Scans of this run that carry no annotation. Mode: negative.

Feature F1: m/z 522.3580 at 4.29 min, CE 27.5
91.974, 7
91.979, 7
224.071, 6
297.280, 100
522.363, 8

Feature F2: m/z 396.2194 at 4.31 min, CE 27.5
91.975, 3
92.098, 2
174.160, 2
211.946, 2
396.218, 100

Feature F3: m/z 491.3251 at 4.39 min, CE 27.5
91.975, 100
283.261, 43
366.209, 40
405.122, 46

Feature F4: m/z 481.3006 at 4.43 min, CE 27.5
65.046, 3
91.973, 5
97.004, 3
102.085, 3
177.000, 3
205.911, 3
256.237, 5
259.002, 3
284.269, 5
349.664, 4
439.707, 3
481.300, 100

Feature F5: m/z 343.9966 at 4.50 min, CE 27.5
54.024, 9
91.974, 20
91.978, 15
103.921, 27
104.929, 13
158.963, 17
226.978, 14
227.984, 21
245.996, 13
256.015, 50
300.007, 100
331.164, 12
331.347, 12
343.995, 80

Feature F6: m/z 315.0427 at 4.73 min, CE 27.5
52.045, 1
82.922, 1
152.037, 1
199.031, 2
203.257, 2
229.043, 2
271.052, 15
289.063, 3
315.042, 100

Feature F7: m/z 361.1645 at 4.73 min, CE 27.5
71.014, 9
91.973, 9
91.978, 9
99.015, 6
130.099, 6
217.857, 7
220.147, 6
221.155, 66
236.106, 100
239.932, 6
248.272, 6
267.821, 6
288.134, 7
293.176, 24

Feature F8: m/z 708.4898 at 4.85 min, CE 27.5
91.972, 2
91.977, 4
123.012, 2
378.268, 2
407.369, 2
708.489, 100

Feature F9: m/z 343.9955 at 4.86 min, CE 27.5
53.935, 8
91.972, 19
91.978, 19
103.921, 31
104.930, 12
158.964, 13
227.985, 18
256.017, 68
300.005, 100
309.794, 9
340.905, 10
341.356, 10
343.994, 83

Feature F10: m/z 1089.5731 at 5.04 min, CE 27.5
91.973, 5
91.978, 7
96.961, 6
105.961, 5
465.305, 100
953.600, 66

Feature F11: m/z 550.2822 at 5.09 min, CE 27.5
61.989, 6
91.977, 6
96.962, 9
465.304, 100
550.282, 22

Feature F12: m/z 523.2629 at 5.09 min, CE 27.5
91.976, 6
96.962, 7
465.305, 100
523.261, 19

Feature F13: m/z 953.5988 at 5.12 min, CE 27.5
91.976, 17
96.961, 8
465.304, 100
687.089, 4
953.599, 43

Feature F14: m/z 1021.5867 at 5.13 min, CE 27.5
91.974, 27
91.979, 11
135.003, 9
411.439, 9
465.305, 100
733.411, 10
867.289, 11
953.598, 62

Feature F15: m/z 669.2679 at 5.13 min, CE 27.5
91.976, 13
417.259, 4
465.304, 100
493.821, 4
533.295, 7

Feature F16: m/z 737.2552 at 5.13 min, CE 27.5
91.973, 6
91.979, 6
112.987, 5
465.305, 100
533.292, 27

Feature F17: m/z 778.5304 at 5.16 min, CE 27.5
66.099, 14
91.973, 79
137.116, 21
191.131, 19
253.980, 19
331.943, 20
710.597, 22
745.791, 24
778.525, 100

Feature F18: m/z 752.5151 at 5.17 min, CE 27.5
91.978, 24
336.075, 9
466.311, 10
622.224, 10
752.515, 100

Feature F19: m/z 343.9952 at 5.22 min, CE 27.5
87.890, 10
91.976, 22
101.956, 10
103.922, 16
153.840, 11
163.812, 12
197.089, 11
227.984, 20
245.994, 21
256.016, 34
300.005, 100
343.996, 69

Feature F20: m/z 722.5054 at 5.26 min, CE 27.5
91.978, 12
160.856, 5
230.007, 6
434.322, 5
619.483, 6
722.505, 100

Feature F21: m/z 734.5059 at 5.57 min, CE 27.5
52.893, 4
64.022, 5
72.017, 6
91.975, 19
127.022, 6
131.872, 6
179.228, 5
291.945, 6
420.098, 6
734.504, 100

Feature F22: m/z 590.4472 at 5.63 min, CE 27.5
91.977, 8
209.776, 3
350.237, 10
365.343, 4
392.248, 4
590.447, 100

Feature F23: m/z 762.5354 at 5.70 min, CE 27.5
54.039, 1
91.972, 2
106.975, 1
221.248, 1
535.868, 1
628.542, 1
646.205, 1
699.433, 1
762.536, 100

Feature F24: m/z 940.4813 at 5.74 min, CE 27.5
91.973, 6
736.520, 100

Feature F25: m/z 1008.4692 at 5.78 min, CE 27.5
91.971, 4
91.978, 10
736.520, 100

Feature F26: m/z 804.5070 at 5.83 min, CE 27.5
736.520, 100

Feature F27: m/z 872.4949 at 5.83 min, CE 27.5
91.977, 7
736.521, 100
736.653, 4

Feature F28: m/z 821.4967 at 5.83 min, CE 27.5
81.100, 9
81.909, 8
91.978, 21
174.154, 10
659.528, 12
662.700, 11
676.741, 12
727.303, 10
736.518, 100

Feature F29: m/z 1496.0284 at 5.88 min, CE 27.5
590.881, 33
736.521, 100
778.247, 44
827.248, 38
857.502, 32
970.007, 35

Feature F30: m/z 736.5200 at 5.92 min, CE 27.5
80.058, 1
91.977, 2
123.975, 1
212.089, 1
568.105, 1
707.764, 1
736.520, 100

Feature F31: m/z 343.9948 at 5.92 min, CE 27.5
91.972, 21
91.977, 32
92.893, 12
103.922, 21
104.929, 11
158.964, 18
227.983, 14
245.993, 16
256.015, 48
300.005, 100
343.996, 56

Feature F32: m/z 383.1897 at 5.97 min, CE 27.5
91.977, 24
99.927, 15
116.930, 70
172.980, 13
190.044, 13
270.998, 15
383.189, 100

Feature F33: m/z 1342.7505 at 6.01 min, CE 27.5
113.881, 35
306.083, 100
352.684, 37

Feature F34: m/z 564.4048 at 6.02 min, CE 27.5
53.024, 5
57.012, 4
71.083, 4
74.908, 5
91.974, 13
167.980, 5
168.046, 6
224.070, 13
339.327, 100
532.664, 6
564.404, 16

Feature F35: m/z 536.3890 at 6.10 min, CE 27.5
78.959, 27
91.977, 11
140.013, 95
153.817, 4
339.329, 13
475.319, 5
536.388, 100

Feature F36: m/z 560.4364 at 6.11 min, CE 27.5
62.273, 5
91.977, 1
560.436, 100

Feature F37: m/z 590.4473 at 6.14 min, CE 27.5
91.972, 2
91.977, 3
109.890, 1
365.345, 2
384.439, 2
554.001, 2
590.447, 100

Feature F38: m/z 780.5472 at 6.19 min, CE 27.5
60.038, 5
80.109, 6
90.969, 6
91.973, 20
147.824, 8
545.713, 7
626.944, 8
691.199, 7
780.548, 100

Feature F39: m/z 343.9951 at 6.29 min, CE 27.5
91.974, 21
103.921, 27
227.984, 24
245.994, 22
256.015, 56
260.159, 14
300.005, 100
343.995, 53

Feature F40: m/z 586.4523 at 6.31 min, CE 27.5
54.017, 3
73.929, 3
80.916, 3
91.973, 8
91.979, 5
181.070, 3
531.520, 4
586.451, 100

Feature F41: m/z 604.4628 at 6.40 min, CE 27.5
91.974, 7
264.308, 2
350.237, 8
362.870, 3
604.462, 100

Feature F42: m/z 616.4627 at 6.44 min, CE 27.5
91.978, 4
350.237, 100
616.461, 25

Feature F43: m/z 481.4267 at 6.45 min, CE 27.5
91.976, 51
114.894, 20
251.972, 25
419.886, 20
481.423, 100

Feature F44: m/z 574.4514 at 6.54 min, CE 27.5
63.831, 5
574.452, 100

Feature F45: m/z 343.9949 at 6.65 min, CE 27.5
91.975, 39
103.922, 26
158.964, 18
202.990, 16
227.986, 18
256.016, 38
300.006, 100
343.995, 67

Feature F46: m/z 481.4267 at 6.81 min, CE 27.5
54.910, 3
85.863, 3
91.975, 11
159.053, 3
375.175, 4
415.101, 4
419.427, 15
463.416, 28
481.426, 100

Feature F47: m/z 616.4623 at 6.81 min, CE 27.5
91.973, 5
91.978, 8
106.890, 4
350.236, 17
364.253, 100
616.460, 21

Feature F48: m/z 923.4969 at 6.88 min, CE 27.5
91.976, 13
112.987, 100
180.974, 10

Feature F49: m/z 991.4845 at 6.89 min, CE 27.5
91.971, 4
91.976, 22
112.987, 100
180.974, 16
248.961, 14
405.986, 5
438.304, 4
443.131, 4
895.357, 5

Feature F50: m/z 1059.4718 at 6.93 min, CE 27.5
91.977, 47
112.987, 100
180.974, 22
221.107, 9
248.960, 14
334.725, 10
369.413, 9
550.863, 9
637.391, 10

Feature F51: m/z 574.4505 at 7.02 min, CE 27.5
91.973, 2
91.978, 3
203.908, 2
223.256, 2
402.002, 2
402.835, 2
495.523, 2
574.452, 100

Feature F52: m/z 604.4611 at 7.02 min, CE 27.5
91.975, 11
99.025, 3
131.127, 3
148.909, 3
215.274, 3
258.109, 3
295.082, 3
347.175, 3
348.216, 3
604.462, 100

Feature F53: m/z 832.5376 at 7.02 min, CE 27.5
84.954, 5
91.977, 5
764.551, 100

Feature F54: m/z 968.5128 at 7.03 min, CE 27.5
84.954, 6
86.012, 5
91.977, 7
95.978, 4
112.987, 4
127.949, 4
261.155, 5
605.749, 6
755.183, 6
764.553, 100
809.172, 5

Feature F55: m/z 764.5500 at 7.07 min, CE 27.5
84.949, 1
84.954, 6
91.978, 1
303.234, 4
425.874, 1
497.907, 1
621.662, 1
764.551, 100

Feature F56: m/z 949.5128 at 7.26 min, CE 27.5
74.042, 9
91.972, 17
91.978, 22
101.856, 8
112.987, 100
180.975, 12
188.115, 8
437.798, 9
730.752, 10
914.801, 9
925.507, 10

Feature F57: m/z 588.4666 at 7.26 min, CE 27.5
91.972, 11
91.978, 13
177.084, 4
218.080, 4
353.378, 5
450.217, 4
588.467, 100

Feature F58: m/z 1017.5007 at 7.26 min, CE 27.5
86.866, 16
91.977, 97
112.987, 100
177.792, 19
180.975, 27
209.164, 18
269.939, 18
495.511, 19

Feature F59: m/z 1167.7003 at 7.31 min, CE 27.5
85.065, 23
91.972, 53
91.978, 100
158.047, 21
300.907, 22
306.084, 89
683.798, 25

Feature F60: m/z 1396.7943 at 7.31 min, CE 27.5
306.083, 79
1114.923, 30
1143.392, 37
1396.787, 100

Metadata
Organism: Mus musculus
Mass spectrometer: Thermo Q Exactive Orbitrap
Sample: treatment: dimethyl fumarate; medium: linoleic acid-enriched diet; material: blood plasma; sample source: Plasma; chromatography: Reversed phase; Thermo Acclaim C30 (150 x 2.1mm,3um); diet: LA
Data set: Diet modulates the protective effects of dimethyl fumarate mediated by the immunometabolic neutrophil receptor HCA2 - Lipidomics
